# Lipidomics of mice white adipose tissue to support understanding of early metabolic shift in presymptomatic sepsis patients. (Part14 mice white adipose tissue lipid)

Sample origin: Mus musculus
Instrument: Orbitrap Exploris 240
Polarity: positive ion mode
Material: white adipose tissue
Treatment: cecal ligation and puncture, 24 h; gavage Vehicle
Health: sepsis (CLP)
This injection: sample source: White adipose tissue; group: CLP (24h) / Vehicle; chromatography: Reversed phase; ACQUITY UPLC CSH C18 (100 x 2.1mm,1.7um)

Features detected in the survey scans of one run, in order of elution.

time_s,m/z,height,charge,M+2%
977,834.754,3.3e6,1,19
977,839.710,1.3e6,1,19
977,891.820,1.1e6,1,-
977,876.802,7.1e5,-,-
977,855.684,6.8e5,1,24
977,288.922,4.5e5,-,-
977,865.726,3.1e6,1,19
977,917.836,2.2e6,1,-
977,881.700,1.6e6,1,26
979,891.741,2.9e6,1,20
979,943.852,2.1e6,1,-
979,907.715,1.7e6,1,26
979,951.820,7.0e5,-,-
979,971.747,3.7e5,1,32
979,955.773,5.2e5,1,24
979,1006.879,4.3e5,1,37
980,912.801,2.4e6,1,-
980,968.864,1.2e6,1,-
980,917.758,1.0e6,1,19
980,933.731,6.3e5,1,26
980,721.580,4.0e5,-,-
981,295.956,3.5e5,-,-
982,1137.321,5.0e5,2,-
983,833.748,9.1e5,-,-
983,870.833,8.1e5,-,-
983,636.556,3.2e5,-,-
983,827.710,2.7e6,1,-
983,884.854,1.6e6,-,-
983,855.814,9.6e5,-,-
983,843.684,9.3e5,1,-
983,913.895,5.8e5,1,-
983,899.876,5.7e5,-,-
983,801.694,5.7e5,-,-
984,796.739,3.4e6,1,16
984,869.700,3.2e6,1,29
984,864.802,2.0e6,1,-
984,856.818,1.1e6,-,-
984,973.799,3.4e5,2,-
985,852.795,1.6e6,1,-
985,838.784,4.3e5,-,-
985,664.457,4.8e5,-,-
986,915.815,1.5e6,-,-
986,218.699,7.8e5,-,-
986,227.448,7.4e5,-,-
986,986.900,7.3e5,-,-
986,227.453,5.3e5,-,-
986,438.378,5.0e5,-,-
986,482.405,4.5e5,-,-
987,970.878,2.0e6,1,-
987,601.520,1.4e6,-,-
987,941.827,1.2e6,-,-
987,964.718,8.0e5,-,-
987,575.504,7.7e5,-,-
987,225.203,7.6e5,-,-
987,225.454,5.6e5,-,-
987,738.550,5.6e5,-,-
987,239.149,3.7e5,-,-
987,368.425,3.7e5,-,-
987,203.086,2.5e6,-,-
987,973.743,8.7e5,-,-
987,700.596,7.1e5,-,-
988,952.832,5.4e5,-,-
989,968.865,2.7e6,1,-
989,954.847,1.9e6,1,-
989,1176.829,1.3e6,2,-
989,1175.331,1.1e6,2,-
989,931.774,3.0e6,1,22
989,810.754,8.6e5,-,-
990,947.746,1.5e6,1,-
991,1011.307,4.1e5,2,-
991,867.820,3.4e5,1,-
993,836.770,1.1e6,1,27
993,841.726,5.0e5,1,19
993,893.835,3.9e5,-,-
993,866.818,5.2e5,-,-
993,815.710,3.9e5,1,-
994,862.786,2.4e6,1,23
994,867.742,1.2e6,1,20
994,883.715,6.9e5,1,25
994,920.855,3.1e5,1,-
995,1211.840,4.9e5,2,-
995,914.816,2.0e6,1,-
995,893.757,1.9e6,1,20
995,970.880,1.1e6,1,-
995,909.731,1.1e6,1,31
995,919.773,1.1e6,1,21
995,935.746,6.6e5,1,29
995,946.872,5.7e5,-,-
1001,1248.848,3.6e5,2,-
1001,871.715,1.8e6,1,31
1001,917.829,5.8e5,-,-
1001,966.734,3.4e5,1,-
1001,484.385,2.9e5,-,-
1001,845.700,2.9e5,-,-
1002,880.831,2.4e6,1,16
1002,202.078,1.9e6,1,-
1002,829.725,1.0e6,1,16
1002,866.818,7.5e5,1,21
1002,992.745,4.0e5,-,-
1002,203.086,3.8e5,-,-
